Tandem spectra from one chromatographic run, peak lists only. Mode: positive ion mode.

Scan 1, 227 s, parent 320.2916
strong (>30%): 320.2945
medium (5-30%): 98.9739 159.0037 159.0348 275.1490

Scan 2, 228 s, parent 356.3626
strong (>30%): 59.0625 339.2174 356.3598
medium (5-30%): 87.0489 160.1241 314.2107 321.2527 339.1875
weak (<5%): 249.1784 249.1963

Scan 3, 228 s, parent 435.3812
strong (>30%): 195.0364 314.9762 315.0030 362.1831 390.2870 417.1576 418.1656
medium (5-30%): 59.0641

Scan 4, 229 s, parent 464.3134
strong (>30%): 423.3276 447.2870 464.3093
medium (5-30%): 165.0909 181.0288 267.2654
weak (<5%): 83.0534 145.1100 431.0851 447.2492

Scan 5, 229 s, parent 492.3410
strong (>30%): 195.0377 251.0505 307.1110 363.1750 419.2330 419.2609 475.2897 475.3091 475.3352
medium (5-30%): 195.0513

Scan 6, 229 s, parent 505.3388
strong (>30%): 59.0633 505.3395
medium (5-30%): 342.3098 408.3665 425.3740 444.9778
weak (<5%): 133.0647 133.0908

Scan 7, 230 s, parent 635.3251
strong (>30%): 579.2610 635.3250
medium (5-30%): 219.1762 523.2010
weak (<5%): 163.1118 223.0535 241.1935 411.0793 467.1358 467.1520

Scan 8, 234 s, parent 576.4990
strong (>30%): 279.2310 559.4704 576.4919
medium (5-30%): 496.4172 523.4443 531.2697 541.4612
weak (<5%): 119.0846 375.3263 447.3469

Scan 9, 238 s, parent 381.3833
strong (>30%): 172.9423 195.0368 260.9543 320.9633 336.3291 364.3127 381.3837
medium (5-30%): 252.0514 278.9684 328.2341

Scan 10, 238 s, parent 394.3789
strong (>30%): 59.0632 394.3835
medium (5-30%): 150.0298 195.1251 232.9784 232.9870 293.0011 377.3289
weak (<5%): 89.0629 359.2597

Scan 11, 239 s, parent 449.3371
strong (>30%): 59.0628 449.3313
medium (5-30%): 116.9677 195.0415 389.3377
weak (<5%): 119.0867 353.1149 369.2824

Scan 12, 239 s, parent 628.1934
strong (>30%): 355.0692 371.1017 628.1935
medium (5-30%): 223.0627 267.0004 281.0504 341.0180 429.0870 445.1190 593.1536

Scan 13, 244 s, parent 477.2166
strong (>30%): 183.0390 229.0029 435.1709 477.2129
medium (5-30%): 117.0080 165.0309 195.0362 379.1006 417.1588 442.3185

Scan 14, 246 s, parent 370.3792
strong (>30%): 59.0632 370.3814
medium (5-30%): 227.1278 317.3188 325.2841 325.3267 353.2537 353.3433
weak (<5%): 335.2813 353.2249

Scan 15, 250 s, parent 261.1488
strong (>30%): 98.9759 99.9791 158.9937 159.9951 201.0217
medium (5-30%): 140.0037 140.9642 159.0308 201.0471 226.1786

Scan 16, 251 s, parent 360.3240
strong (>30%): 360.3218
medium (5-30%): 105.0343 163.0766 343.0979 343.1574
weak (<5%): 240.9833 324.2239 343.2221 343.2469

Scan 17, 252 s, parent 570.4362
strong (>30%): 177.0920 489.4700 517.4473 535.4626 553.4767 570.4434
medium (5-30%): 133.0639 371.2257 517.4771 535.4783

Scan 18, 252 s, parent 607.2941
strong (>30%): 217.0158 413.2656 607.2978
medium (5-30%): 217.1060
weak (<5%): 185.0802

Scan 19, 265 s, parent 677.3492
strong (>30%): 677.3472
medium (5-30%): 59.0635 617.1667 617.4407
weak (<5%): 184.0727 659.4276

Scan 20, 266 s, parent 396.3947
strong (>30%): 59.0627 149.0240 396.3945
medium (5-30%): 101.0618 379.2118
weak (<5%): 71.0876 249.0760 261.1551 361.2115 379.2511

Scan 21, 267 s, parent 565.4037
strong (>30%): 195.0367 371.0573 565.4008
medium (5-30%): 211.1486 329.0067 361.2455 427.2928 485.3641
weak (<5%): 329.0233 427.3282

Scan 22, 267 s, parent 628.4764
strong (>30%): 628.4822
medium (5-30%): 177.0907 341.0237 355.0661 371.1035 429.0781 445.1217 485.3509 593.1540 611.4319

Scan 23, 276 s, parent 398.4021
strong (>30%): 59.0638 338.3402 398.3996
medium (5-30%): 60.0656 163.1532 303.3050 321.3129 339.3408 381.3344
weak (<5%): 97.1001

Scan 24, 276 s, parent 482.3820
strong (>30%): 177.0916 283.1586 283.1765 465.3803
medium (5-30%): 133.0646 133.0867 441.3044 465.1314 465.3489 465.3932

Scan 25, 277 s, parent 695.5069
strong (>30%): 695.5048
medium (5-30%): 512.4381 636.4321
weak (<5%): 146.9821 358.2999 472.4483 579.5460 580.5240 580.5384 580.5535

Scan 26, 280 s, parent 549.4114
strong (>30%): 549.4085
medium (5-30%): 119.0877 133.1038 175.1481 195.0329 427.3073 429.2978 467.2336 469.3411 532.2797

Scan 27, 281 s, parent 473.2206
strong (>30%): 417.1600 473.2222
medium (5-30%): 147.0206 361.0975
weak (<5%): 147.1174 165.0311 210.9922 229.0027 305.0346 335.1780

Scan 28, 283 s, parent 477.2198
strong (>30%): 279.1146 335.1777 361.0969 417.1599
medium (5-30%): 215.1443 223.0521 271.2060 305.0351
weak (<5%): 213.1648 243.1738

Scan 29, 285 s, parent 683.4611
strong (>30%): 622.3138 623.3162
medium (5-30%): 500.4413 510.1885 511.1911 566.2525 567.2480 621.3033 624.4378 662.7980

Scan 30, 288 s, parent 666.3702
strong (>30%): 621.3131 666.3711
medium (5-30%): 509.1850 565.2482
weak (<5%): 223.0517 271.2059 279.1152 335.1784 433.1553 453.1238

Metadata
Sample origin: Homo sapiens
Study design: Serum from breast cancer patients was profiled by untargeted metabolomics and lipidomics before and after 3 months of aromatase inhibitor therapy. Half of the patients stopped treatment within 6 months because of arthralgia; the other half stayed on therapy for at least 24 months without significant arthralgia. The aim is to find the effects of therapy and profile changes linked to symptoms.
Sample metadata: treatment: aromatase inhibitor therapy; time: 3 months; material: serum; clinical group: no significant arthralgia, stayed on therapy; method: positive mode
Data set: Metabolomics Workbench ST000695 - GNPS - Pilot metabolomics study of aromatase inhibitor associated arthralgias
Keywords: Metabolomics Workbench, ST000695, MS analysis
Accession: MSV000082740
